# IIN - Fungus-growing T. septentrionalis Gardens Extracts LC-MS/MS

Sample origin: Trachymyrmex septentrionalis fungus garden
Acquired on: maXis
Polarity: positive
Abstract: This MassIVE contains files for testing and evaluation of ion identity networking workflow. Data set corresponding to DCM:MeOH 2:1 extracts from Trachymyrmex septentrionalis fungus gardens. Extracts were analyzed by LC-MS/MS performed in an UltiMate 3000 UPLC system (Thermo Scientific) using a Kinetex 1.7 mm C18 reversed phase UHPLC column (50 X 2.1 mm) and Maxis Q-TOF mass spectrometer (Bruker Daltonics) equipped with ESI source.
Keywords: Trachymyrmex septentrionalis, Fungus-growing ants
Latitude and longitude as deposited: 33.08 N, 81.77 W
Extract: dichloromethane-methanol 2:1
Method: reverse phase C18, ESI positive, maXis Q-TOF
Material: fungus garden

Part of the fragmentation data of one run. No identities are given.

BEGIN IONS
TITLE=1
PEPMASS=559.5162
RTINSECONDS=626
559.5099 100
415.0854 2
443.3767 2
285.3085 2
163.1055 2
407.2751 2
236.1322 2
516.3209 1
330.8254 1
408.1064 1
363.9663 1
201.1519 1
521.0162 1
345.1637 1
END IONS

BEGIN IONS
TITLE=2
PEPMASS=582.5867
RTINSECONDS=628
282.2901 100
299.3106 45
537.5563 19
283.3098 16
281.3309 14
283.2846 14
283.2422 13
300.3221 11
281.3052 11
299.3446 8
299.2671 7
538.0359 7
334.9894 6
559.8954 6
END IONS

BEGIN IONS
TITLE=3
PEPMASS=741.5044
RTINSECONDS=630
741.5153 100
599.5120 40
600.5288 23
263.2371 15
281.1382 9
306.2747 8
126.0854 7
289.0156 7
123.1201 7
597.4811 7
117.9591 7
213.1360 7
221.0769 6
139.0530 6
END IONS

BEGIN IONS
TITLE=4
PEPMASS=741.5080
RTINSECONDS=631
741.5107 100
600.5135 42
599.4968 30
95.0841 21
391.2862 20
263.2332 15
338.2767 15
615.5065 14
408.3340 11
204.1522 11
685.4411 11
242.1324 10
735.5123 10
405.0879 10
END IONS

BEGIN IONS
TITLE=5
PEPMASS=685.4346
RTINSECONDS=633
685.4393 100
615.4976 76
616.4957 36
617.5429 5
617.1645 4
653.4494 4
243.9412 4
636.4858 4
617.4953 4
620.0236 4
619.3846 3
402.3555 3
400.3135 3
615.4382 3
END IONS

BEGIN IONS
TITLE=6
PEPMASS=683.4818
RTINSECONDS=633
615.5050 100
616.5219 52
616.4769 27
617.4924 14
617.5364 11
400.2991 9
681.3152 8
638.4842 8
117.0972 8
301.1926 7
386.3626 7
672.1803 7
681.6268 7
521.0314 7
END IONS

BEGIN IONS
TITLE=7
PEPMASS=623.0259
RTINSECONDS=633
540.0112 100
558.0414 34
476.0052 22
331.9489 17
413.9804 13
416.9592 12
351.9754 10
456.0193 10
455.9995 9
477.9931 9
289.9516 9
391.9824 9
354.9435 9
393.9780 9
END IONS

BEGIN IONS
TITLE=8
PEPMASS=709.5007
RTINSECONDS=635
641.5073 100
642.5218 34
495.2458 25
607.3944 25
552.3182 24
608.4135 20
496.2662 17
551.3281 17
663.4705 15
705.8436 13
439.1788 13
642.5789 11
495.3040 11
643.5507 11
END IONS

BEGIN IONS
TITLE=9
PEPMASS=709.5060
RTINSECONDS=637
641.5210 100
551.3288 46
607.4073 42
495.2653 36
671.4194 18
663.4616 18
642.5193 16
607.3606 16
552.3483 15
686.7972 13
440.2003 12
548.9448 11
212.0092 10
588.5120 10
END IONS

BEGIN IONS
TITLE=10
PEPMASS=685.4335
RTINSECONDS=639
615.4852 100
616.4924 40
617.5111 20
303.2344 13
447.2853 12
337.2709 12
203.0998 12
448.2811 11
612.9008 9
333.1367 9
616.5582 9
649.3214 9
683.5167 9
225.0898 8
END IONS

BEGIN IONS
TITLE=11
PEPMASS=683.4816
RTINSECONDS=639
615.4933 100
616.4922 44
617.4987 13
400.3170 9
681.2526 7
303.2167 6
600.9381 6
115.9598 6
641.1072 6
389.2478 5
133.9818 5
616.3956 5
227.0330 5
188.2146 4
END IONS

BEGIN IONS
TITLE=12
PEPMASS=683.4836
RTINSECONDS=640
615.4936 100
616.4913 38
617.5118 11
616.4437 9
337.2757 5
681.2898 5
506.3518 5
447.2956 4
658.0168 4
359.2572 4
681.2509 4
233.1742 4
591.2494 4
627.4332 4
END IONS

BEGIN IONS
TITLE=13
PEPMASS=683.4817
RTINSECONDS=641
615.4935 100
616.5004 35
681.2682 32
640.0478 18
611.9160 18
380.7541 18
591.2733 16
435.0133 14
641.5246 13
566.9645 13
651.7507 13
241.0351 12
468.2971 11
616.7926 10
END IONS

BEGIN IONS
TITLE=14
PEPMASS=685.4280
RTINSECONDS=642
685.4219 100
616.4930 69
615.4857 39
487.3227 24
615.4011 22
337.2705 19
119.9599 19
447.2872 19
158.9590 18
617.5001 17
335.2414 15
230.0193 14
575.4088 14
555.2604 13
END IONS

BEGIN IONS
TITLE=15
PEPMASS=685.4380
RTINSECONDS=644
685.4407 100
615.4963 57
647.0497 25
615.5411 24
617.3851 24
400.3154 23
614.9493 19
250.1166 18
447.3635 17
583.2966 17
389.2526 14
459.1717 14
517.1990 14
599.3140 13
END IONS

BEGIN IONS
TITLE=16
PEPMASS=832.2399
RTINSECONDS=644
355.0670 100
299.0553 51
167.0567 34
236.0267 33
576.2523 28
221.0776 26
829.4617 26
356.0732 26
300.0671 24
359.0295 23
295.0539 22
240.1014 21
267.0862 21
402.9817 20
END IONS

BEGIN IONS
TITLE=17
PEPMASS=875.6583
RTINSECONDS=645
875.6586 100
385.2344 24
742.3771 19
152.0682 17
545.0332 16
873.5623 15
531.2386 13
709.9044 13
874.0729 12
872.5697 11
692.0166 11
809.5633 11
872.1853 10
330.9962 10
END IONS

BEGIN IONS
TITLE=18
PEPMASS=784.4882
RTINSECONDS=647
184.0773 100
784.4921 31
439.2379 18
504.2532 14
185.9945 10
672.4692 10
167.9838 10
185.0810 8
575.5118 8
124.0927 7
461.2213 7
326.2267 7
169.0820 6
124.9463 6
END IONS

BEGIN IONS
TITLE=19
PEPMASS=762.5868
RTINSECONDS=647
164.0053 100
762.5948 99
621.4915 49
650.4739 42
720.4478 32
599.5166 25
492.3235 24
719.4622 22
95.0851 18
390.1757 17
457.2233 15
622.4780 15
600.5096 14
262.1491 14
END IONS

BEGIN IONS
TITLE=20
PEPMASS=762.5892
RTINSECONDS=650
762.5934 100
164.0083 68
621.4883 27
651.4539 18
120.9637 17
538.3458 17
494.3455 15
599.4868 15
622.4838 14
650.4613 12
438.2770 12
539.3335 11
95.0840 11
250.1359 10
END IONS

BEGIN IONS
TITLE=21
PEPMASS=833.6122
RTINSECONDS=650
831.6355 100
833.6118 48
355.0745 23
167.0616 19
236.0293 19
773.5807 17
533.0721 16
225.0441 15
132.9876 14
343.0067 13
394.2565 13
830.6086 12
415.0572 12
460.2790 12
END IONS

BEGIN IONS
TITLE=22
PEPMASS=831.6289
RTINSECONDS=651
831.6315 100
720.4695 27
194.0920 23
617.4480 22
344.9845 21
267.0058 20
829.1632 17
221.0920 16
461.2050 15
697.3400 14
199.1338 14
173.0860 14
239.1046 13
827.6261 13
END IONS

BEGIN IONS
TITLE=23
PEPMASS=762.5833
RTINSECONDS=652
762.5723 100
164.0079 78
621.4819 45
650.4579 33
538.3453 28
686.8097 26
599.5062 24
362.2013 22
184.1083 21
263.2340 20
328.2363 20
719.4698 20
651.4944 19
98.0600 19
END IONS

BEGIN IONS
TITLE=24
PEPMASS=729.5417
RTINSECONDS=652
729.5491 100
685.4348 18
686.4252 14
400.1396 13
133.1028 13
433.3008 12
687.4409 12
727.9996 12
639.4802 11
727.8552 11
184.8778 11
226.9559 9
397.3763 9
591.3776 8
END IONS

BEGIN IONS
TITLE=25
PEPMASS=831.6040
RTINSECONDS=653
831.6109 100
267.0846 62
355.0719 32
249.0718 28
547.3409 21
240.0065 19
774.6149 19
284.0968 18
430.9206 18
661.4520 18
511.0468 17
299.0741 17
627.0996 16
265.0526 16
END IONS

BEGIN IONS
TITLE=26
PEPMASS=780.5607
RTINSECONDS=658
184.0721 100
595.3869 11
185.9854 11
247.2042 9
584.4772 8
226.9439 8
382.0576 8
388.2393 7
146.9789 7
609.4813 6
649.0050 6
325.2121 6
621.4234 5
778.5623 5
END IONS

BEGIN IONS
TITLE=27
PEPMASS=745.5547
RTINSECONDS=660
745.5644 100
633.4396 20
743.6093 15
521.3026 10
636.4361 10
221.0573 9
743.5468 8
522.2913 8
725.5143 7
269.0469 7
701.4689 7
634.4651 6
194.9922 5
459.0466 5
END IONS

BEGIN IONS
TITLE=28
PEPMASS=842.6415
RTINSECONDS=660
730.5154 100
839.5178 56
416.1704 55
633.3582 50
731.4920 49
515.9586 49
157.0465 46
456.8441 45
648.3890 43
486.2419 41
423.1281 39
840.6199 39
566.0315 38
731.5980 37
END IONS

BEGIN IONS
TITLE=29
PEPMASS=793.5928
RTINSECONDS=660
793.5911 100
513.3546 29
195.0943 19
790.5883 17
123.1014 16
261.0985 15
192.0038 13
423.1058 13
628.0696 13
729.5507 13
761.0237 12
364.0247 12
554.0198 11
621.5399 11
END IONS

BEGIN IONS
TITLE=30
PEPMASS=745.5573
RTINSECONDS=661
745.5599 100
633.4365 31
521.3129 18
634.4493 11
97.0938 10
522.3156 8
634.4186 8
743.5741 6
424.1813 6
743.5110 6
156.0174 5
633.7075 5
165.0597 5
460.9956 5
END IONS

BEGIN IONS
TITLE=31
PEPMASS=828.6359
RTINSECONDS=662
828.6288 100
391.2794 40
222.1608 19
392.2935 14
378.2782 11
151.1102 10
758.5385 10
166.1082 10
417.2738 10
405.3053 9
222.0908 8
473.1341 8
824.4860 8
304.9696 7
END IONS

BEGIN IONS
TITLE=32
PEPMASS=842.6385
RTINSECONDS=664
840.6186 100
186.1312 50
225.1144 49
840.5319 49
226.9690 42
229.1947 41
730.5360 38
840.0357 37
760.7631 36
619.5116 33
706.5803 32
783.5679 31
786.5890 30
513.2861 29
END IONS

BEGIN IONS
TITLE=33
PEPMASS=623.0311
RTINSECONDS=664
623.0269 100
540.0104 89
477.9910 68
558.0182 36
475.9902 35
415.9764 31
373.9531 24
125.9888 24
393.9668 23
413.9846 21
246.9274 17
101.9907 12
416.9522 12
217.1021 12
END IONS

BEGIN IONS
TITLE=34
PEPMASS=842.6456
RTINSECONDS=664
842.6457 100
840.6150 11
730.5050 11
618.4073 6
236.0259 5
564.2055 5
589.4316 5
598.3726 5
134.1099 4
778.3179 4
388.2372 4
731.5696 4
710.4017 4
785.5768 4
END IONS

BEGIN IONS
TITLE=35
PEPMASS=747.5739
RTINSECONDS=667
747.5692 100
635.4475 13
745.5540 11
636.4504 8
523.3359 4
633.4351 3
745.4885 3
634.4533 3
637.4297 3
712.9976 3
477.2762 2
745.6756 2
115.9558 2
681.0129 2
END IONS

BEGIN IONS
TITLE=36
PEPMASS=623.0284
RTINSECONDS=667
539.9988 100
623.0236 63
477.9849 32
393.9725 25
558.0154 24
455.9944 23
559.0123 22
540.0576 22
125.9886 20
540.9921 20
475.9793 16
351.9525 14
308.9644 13
477.7121 11
END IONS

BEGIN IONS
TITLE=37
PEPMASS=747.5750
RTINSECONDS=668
747.5735 100
635.4391 17
745.5546 11
635.5190 7
523.2776 4
636.4501 4
659.2824 4
633.4429 4
524.3467 4
506.3537 4
523.3317 4
744.8311 3
506.3009 3
511.2907 3
END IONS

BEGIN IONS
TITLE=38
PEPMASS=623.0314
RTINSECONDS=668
623.0312 100
540.0043 58
558.0172 40
353.9642 19
414.0015 18
455.9871 17
289.9448 14
373.9657 13
475.9994 11
539.9470 11
331.9489 11
393.9751 10
287.9368 10
478.0108 10
END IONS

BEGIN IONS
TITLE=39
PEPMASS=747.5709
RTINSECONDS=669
747.5728 100
745.5562 43
633.4364 22
523.3353 14
522.3116 12
635.4514 11
521.3060 9
132.9920 7
677.3879 7
634.4465 7
355.1303 6
551.4916 6
522.2754 6
357.2358 6
END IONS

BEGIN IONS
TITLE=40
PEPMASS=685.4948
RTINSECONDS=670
617.5180 100
618.5154 59
619.5368 23
554.2736 10
351.0014 9
117.0674 9
452.2626 9
402.3315 8
547.2849 8
335.2507 7
361.2656 7
359.0329 6
482.2354 6
608.8766 6
END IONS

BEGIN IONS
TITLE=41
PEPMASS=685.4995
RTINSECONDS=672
617.5126 100
618.5220 36
619.5182 15
685.4962 13
683.4382 12
327.2014 10
291.0864 9
230.0497 9
683.6375 8
322.2890 8
167.9978 8
682.4177 7
263.2319 6
617.3992 6
END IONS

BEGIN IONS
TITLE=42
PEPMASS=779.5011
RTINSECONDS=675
184.0744 100
643.5146 66
644.5226 40
184.1318 12
673.0089 11
645.5613 10
643.4625 9
775.9567 9
203.0143 9
603.0956 8
573.2999 8
367.1872 7
255.1718 7
154.9794 7
END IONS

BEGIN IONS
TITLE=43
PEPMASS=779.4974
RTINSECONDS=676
643.5271 100
184.0736 75
261.0219 24
644.5120 22
185.0808 19
381.1270 17
670.9894 16
485.1796 14
722.3810 13
342.1982 13
578.5152 12
645.2797 12
715.4605 12
559.2602 11
END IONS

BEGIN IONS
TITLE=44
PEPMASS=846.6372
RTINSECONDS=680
846.6391 100
588.2943 18
212.9078 15
644.5568 15
301.1359 14
521.2437 14
208.9100 13
682.2623 12
843.5397 12
396.3701 12
706.4003 12
735.5543 12
434.3885 12
734.5270 12
END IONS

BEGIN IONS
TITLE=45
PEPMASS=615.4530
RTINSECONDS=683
615.4471 100
435.2924 16
379.1928 15
558.0141 13
115.9626 12
612.8918 11
612.3942 9
330.2494 9
613.2979 8
577.2951 8
612.5319 7
567.9925 7
477.0556 5
END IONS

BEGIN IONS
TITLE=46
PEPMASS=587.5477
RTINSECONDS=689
587.5413 100
456.0252 1
467.9483 1
203.0122 1
585.5934 1
419.9720 1
520.9984 1
425.3079 1
355.1591 1
191.1414 1
523.2577 1
END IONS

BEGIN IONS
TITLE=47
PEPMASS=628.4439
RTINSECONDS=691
425.2700 100
323.3144 65
373.0491 63
626.9347 63
458.7914 55
338.1910 47
587.2517 45
511.3525 38
557.2039 38
355.0658 37
543.9627 35
625.2922 35
371.1068 33
559.4078 31
END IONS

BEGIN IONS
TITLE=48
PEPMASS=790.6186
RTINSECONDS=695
722.6073 100
723.6152 41
420.2587 18
421.2781 15
575.5135 12
724.6406 11
657.9847 9
725.6334 8
576.4772 8
788.6058 7
146.0006 7
789.0296 7
184.0733 7
421.1675 7
END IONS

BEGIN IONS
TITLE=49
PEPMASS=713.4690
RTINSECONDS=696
713.4678 100
115.9687 13
622.0144 10
334.1542 10
373.2418 9
644.5350 9
603.9651 9
655.9360 8
305.1169 8
586.4945 8
643.5135 7
573.4852 7
609.4041 7
630.9904 7
END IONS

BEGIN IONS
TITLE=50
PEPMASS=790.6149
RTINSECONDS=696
722.6259 100
723.6328 42
420.2670 34
724.6404 23
402.2617 8
722.5043 7
101.0605 6
421.2726 6
725.6257 6
534.2506 5
117.9332 5
365.1937 5
722.5450 5
321.2706 5
END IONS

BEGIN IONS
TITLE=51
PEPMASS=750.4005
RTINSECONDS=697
709.3897 100
710.3888 55
711.3834 47
712.3746 22
705.4965 13
715.5233 8
691.5062 7
748.4058 7
449.2982 6
747.5527 6
391.2934 6
710.2880 6
135.0779 6
353.2344 5
END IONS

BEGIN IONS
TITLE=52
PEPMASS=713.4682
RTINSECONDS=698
713.4670 100
645.5374 12
317.2181 10
197.1272 7
447.2856 7
607.0349 5
645.1648 5
558.9774 4
711.0979 4
621.9845 4
END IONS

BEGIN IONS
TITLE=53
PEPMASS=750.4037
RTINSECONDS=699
709.3800 100
711.3832 68
710.3978 54
710.3565 31
712.3824 23
692.4779 6
695.3887 5
696.3067 5
694.3340 5
747.4890 5
709.2708 4
135.0844 4
713.4211 4
713.3799 4
END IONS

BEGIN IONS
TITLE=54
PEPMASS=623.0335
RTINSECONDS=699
540.0052 100
456.0043 62
558.0366 49
477.9879 49
519.9971 49
413.9891 44
557.9704 40
103.0070 34
351.9859 33
393.9957 31
331.9543 29
284.0293 25
619.3860 24
620.3842 24
END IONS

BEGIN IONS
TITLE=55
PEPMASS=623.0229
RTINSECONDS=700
623.0275 100
540.0050 86
539.9641 59
477.9851 49
557.9676 36
289.9530 35
621.3912 30
476.0152 28
331.9483 28
455.9729 26
303.1944 26
126.0042 26
518.0036 24
248.9793 22
END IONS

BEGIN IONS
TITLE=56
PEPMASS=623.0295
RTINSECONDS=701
540.0070 100
623.0212 91
415.9613 54
558.0041 47
477.9897 46
558.0633 42
311.9412 34
540.0517 34
125.9884 34
289.9307 33
311.9674 29
540.9881 27
541.0262 25
537.9824 25
END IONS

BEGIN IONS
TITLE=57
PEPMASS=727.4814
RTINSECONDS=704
727.4893 100
724.8381 28
432.3006 22
685.4471 19
357.1914 18
725.4987 18
154.9863 14
120.9653 14
567.4063 14
725.1633 14
491.0275 13
354.2602 12
725.8234 10
588.5598 10
END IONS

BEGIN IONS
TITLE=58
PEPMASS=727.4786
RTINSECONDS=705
727.4876 100
725.5217 19
725.5624 17
725.8299 12
213.1618 12
725.1794 12
725.8953 11
116.9698 11
524.9482 10
606.5609 9
685.3636 9
685.0201 9
686.4464 9
689.9560 8
END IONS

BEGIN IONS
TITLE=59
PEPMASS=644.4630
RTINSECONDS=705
644.4665 100
516.8621 22
469.1966 19
520.9160 18
193.1302 14
424.9355 12
641.9248 12
370.2719 11
361.7232 11
641.3368 9
642.3499 9
362.3393 9
561.8812 9
601.0577 8
END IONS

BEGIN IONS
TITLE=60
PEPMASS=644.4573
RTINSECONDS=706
644.4614 100
516.8536 15
299.0692 10
600.8632 9
313.0010 9
641.8822 9
523.4645 8
481.2971 7
641.3816 5
121.9607 5
389.2467 3
END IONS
